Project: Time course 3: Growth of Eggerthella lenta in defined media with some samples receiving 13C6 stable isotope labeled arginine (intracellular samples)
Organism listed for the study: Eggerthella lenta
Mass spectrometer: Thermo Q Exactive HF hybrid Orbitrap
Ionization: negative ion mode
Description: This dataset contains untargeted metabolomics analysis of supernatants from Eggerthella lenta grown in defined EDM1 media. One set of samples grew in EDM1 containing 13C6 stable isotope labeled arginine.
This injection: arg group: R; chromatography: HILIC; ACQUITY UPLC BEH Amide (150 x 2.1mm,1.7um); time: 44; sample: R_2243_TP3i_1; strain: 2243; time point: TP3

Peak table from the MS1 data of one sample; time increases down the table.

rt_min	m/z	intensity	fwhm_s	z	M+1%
6.76	297.7334	1.5e5	4	-	-
6.76	279.7673	1.5e5	4	-	-
6.76	445.6756	1.3e5	4	-	-
6.76	471.7100	1.2e5	3	-	-
6.76	138.8815	1.1e5	4	-	-
6.76	440.6610	6.9e4	3	-	-
6.76	126.8810	6.1e4	6	-	-
6.76	120.9077	5.4e4	8	-	-
6.76	172.8678	5.0e4	7	-	-
6.76	253.7942	5.0e4	4	-	-
6.76	166.8947	4.8e4	6	-	-
6.76	473.7074	4.3e4	3	-	-
6.76	206.8441	3.6e4	4	-	-
6.76	131.0543	2.9e4	10	-	-
6.77	102.0197	2.2e5	18	-	-
6.77	267.8481	2.0e5	3	-	-
6.77	114.9341	1.4e5	8	-	-
6.77	219.8627	8.4e4	3	-	-
6.77	200.8590	8.3e4	3	-	-
6.77	169.8341	8.3e4	2	-	-
6.77	90.9876	6.4e4	18	-	-
6.77	241.7938	6.1e4	2	-	-
6.77	281.7645	6.0e4	4	-	-
6.77	213.8736	5.6e4	3	-	-
6.77	171.8317	4.6e4	4	-	-
6.77	75.0088	4.2e4	8	-	-
6.77	230.9668	2.7e4	13	-	-
6.78	129.9364	1.9e5	4	-	-
6.78	132.9003	1.9e5	3	-	-
6.78	108.9020	1.6e5	3	-	-
6.78	110.8990	1.2e5	3	-	-
6.78	137.8919	9.5e4	3	-	-
6.78	194.9060	8.9e4	9	-	-
6.78	174.9263	8.5e4	4	-	-
6.78	225.8974	8.0e4	4	-	-
6.78	187.9421	6.8e4	3	-	-
6.78	171.9320	4.7e4	3	-	-
6.78	134.9238	4.1e4	3	-	-
6.78	93.0080	3.8e4	26	-	-
6.78	175.9248	3.0e4	4	-	-
6.78	132.8679	2.7e4	4	-	-
6.79	100.9519	1.5e5	3	-	-
6.79	277.0154	1.4e5	2	-	-
6.79	100.9262	5.2e4	5	-	-
6.79	105.9894	5.2e4	3	-	-
6.79	165.0226	5.1e4	7	-	-
6.79	94.9807	3.4e4	3	-	-
6.79	88.0405	2.3e4	17	-	-
6.80	286.8538	4.7e4	3	-	-
6.80	370.8153	3.7e4	3	-	-
6.80	288.8511	2.9e4	4	-	-
6.80	289.0423	1.7e4	2	-	-
6.81	248.0333	1.1e5	4	-	-
6.81	156.0304	2.2e4	5	-	-
6.81	137.0357	2.1e4	18	-	-
6.82	118.0510	1.4e5	15	-	-
6.82	415.9560	3.4e4	3	-	-
6.82	147.0452	2.0e4	4	-	-
6.82	114.0561	1.9e4	16	-	-
6.82	144.0455	1.7e4	34	-	-
6.82	331.9948	1.4e4	3	-	-
6.84	132.9235	1.0e5	8	-	-
6.84	378.2039	4.6e4	4	-	-
6.84	129.3729	4.4e4	4	-	-
6.84	128.5482	4.3e4	4	-	-
6.84	117.0557	2.2e4	6	-	-
6.84	116.9969	1.8e4	4	-	-
6.84	468.8022	1.6e4	11	-	-
6.84	123.0088	1.5e4	15	-	-
6.85	632.7290	1.3e5	9	1	11
6.85	202.9291	1.0e5	4	-	-
6.85	716.6907	9.5e4	7	1	22
6.85	550.7655	8.0e4	9	1	11
6.85	300.8788	2.4e4	5	-	-
6.85	158.9391	2.3e4	7	-	-
6.85	207.0512	1.5e4	7	-	-
6.86	759.6705	3.1e4	6	-	-
6.86	130.9850	2.8e4	5	-	-
6.86	68.0142	2.0e4	8	-	-
6.87	800.6525	7.2e4	6	1	60
6.87	90.9880	5.7e4	13	-	-
6.87	886.6123	4.4e4	6	-	-
6.87	130.9307	3.9e4	7	-	-
6.87	884.6142	3.7e4	6	1	58
6.87	384.8404	2.1e4	5	-	-
6.87	132.9619	1.6e4	7	-	-
6.87	84.9697	1.6e4	4	-	-
6.88	548.7672	1.9e5	11	1	8
6.88	718.6894	5.4e4	7	-	-
6.88	760.6703	2.4e4	4	-	-
6.88	758.6708	2.4e4	4	-	-
6.88	130.9292	2.0e4	7	-	-
6.88	636.7259	1.7e4	5	-	-
6.89	843.6316	2.1e4	4	1	70
6.94	115.9427	4.8e4	5	-	-
6.94	622.7003	2.0e4	5	-	-
6.94	540.7362	1.8e4	5	-	-
6.95	360.0993	1.8e5	4	1	16
6.95	213.0100	1.5e5	4	-	-
6.95	186.0229	1.5e5	4	-	-
6.95	214.0489	1.0e5	5	-	-
6.95	275.0101	7.9e4	4	-	-
6.95	491.1943	4.6e4	4	-	-
6.95	299.1380	2.6e4	4	-	-
6.95	490.0666	2.6e4	3	-	-
6.95	103.9203	2.4e4	4	-	-
6.95	404.1095	2.4e4	4	-	-
6.95	87.9254	2.2e4	3	-	-
6.95	131.0349	2.1e4	3	-	-
6.95	313.9745	2.0e4	4	-	-
6.95	228.0183	1.7e4	4	-	-
6.95	317.0209	1.6e4	4	-	-
6.95	176.0929	1.3e4	5	-	-
6.96	321.0155	6.0e4	4	-	-
6.96	286.8538	5.5e4	8	-	-
6.96	165.0226	5.4e4	5	-	-
6.96	454.7769	3.2e4	6	-	-
6.96	372.8126	2.8e4	6	-	-
6.96	293.1761	2.8e4	4	-	-
6.96	231.0129	2.6e4	4	-	-
6.96	538.7385	2.4e4	8	-	-
6.96	128.0717	1.6e4	13	-	-
6.96	406.7688	1.5e4	10	-	-
6.97	132.0125	1.7e5	14	1	5
6.97	370.8152	3.9e4	8	-	-
6.97	288.8511	2.6e4	8	-	-
6.97	456.7745	1.9e4	7	-	-
6.97	363.1075	1.5e4	4	-	-
6.97	364.8703	1.4e4	13	-	-
6.98	215.9739	3.6e4	9	-	-
6.99	61.9883	9.9e4	6	-	-
7.01	115.9143	3.8e4	18	-	-
7.01	442.8131	2.5e4	9	-	-
7.01	368.8128	1.8e4	12	-	-
7.02	102.0197	1.7e5	7	-	-
7.02	145.9498	6.5e4	9	-	-
7.02	115.9271	2.5e4	2	-	-
7.03	115.9435	1.5e5	9	-	-
7.03	144.9555	5.9e4	4	-	-
7.04	358.8516	4.7e4	10	-	-
7.06	132.8679	5.8e4	8	-	-
7.06	135.9210	1.4e4	8	-	-
7.07	200.8900	6.5e4	14	-	-
7.07	165.8944	5.2e4	6	-	-
7.07	162.9399	2.9e4	7	-	-
7.07	108.9020	1.3e4	4	-	-
7.08	163.8975	1.6e5	5	-	-
7.08	328.8104	1.2e5	5	1	19
7.08	91.0195	5.0e4	14	-	-
7.08	360.8514	2.4e4	8	-	-
7.08	91.0073	2.3e4	9	-	-
7.08	225.8975	2.2e4	20	-	-
7.08	276.8901	1.9e4	3	-	-
7.08	128.0615	1.7e4	30	-	-
7.08	196.9472	1.7e4	18	-	-
7.08	348.8224	1.6e4	6	-	-
7.08	115.5699	1.4e4	8	-	-
7.08	132.0302	1.3e4	8	-	-
7.09	130.0510	1.8e5	6	-	-
7.09	89.0245	1.5e5	40	-	-
7.09	118.0510	1.4e5	18	-	-
7.09	144.9163	4.4e4	3	-	-
7.09	272.8206	3.8e4	17	-	-
7.09	217.8802	3.0e4	7	-	-
7.09	165.0557	2.9e4	53	-	-
7.09	190.8613	2.5e4	11	-	-
7.09	172.8680	2.0e4	4	-	-
7.09	201.8594	1.7e4	6	-	-
7.09	300.8155	1.4e4	4	-	-
7.09	245.8752	1.4e4	4	-	-
7.10	180.0668	4.8e4	3	-	-
7.10	90.9885	4.4e4	14	-	-
7.10	190.8885	3.4e4	8	-	-
7.10	180.9311	2.2e4	14	-	-
7.10	145.9307	2.1e4	32	-	-
7.10	212.0812	1.5e4	6	-	-
7.10	201.9577	1.4e4	13	-	-
7.12	115.9441	2.0e5	7	-	-
7.12	115.8986	1.9e5	6	-	-
7.12	68.9958	7.8e4	19	-	-
7.12	214.9353	5.8e4	5	-	-
7.12	363.1074	5.0e4	4	-	-
7.12	94.9807	4.6e4	13	-	-
7.12	265.9891	2.5e4	6	-	-
7.12	359.9795	1.5e4	4	-	-
7.13	186.0228	2.2e5	3	-	-
7.13	118.9242	1.7e5	20	-	-
7.13	236.9530	6.0e4	6	-	-
7.13	248.9868	5.4e4	3	-	-
7.13	406.1048	4.6e4	3	-	-
7.13	317.0212	3.9e4	3	-	-
7.13	214.0099	3.2e4	3	-	-
7.13	321.0155	3.2e4	6	-	-
7.13	231.0129	3.0e4	3	-	-
7.13	122.9756	3.0e4	9	-	-
7.13	308.9980	2.5e4	3	-	-
7.13	235.0727	2.3e4	3	-	-
7.13	241.0051	2.1e4	3	-	-
7.13	168.0123	1.9e4	3	-	-
7.13	208.9347	1.5e4	4	-	-
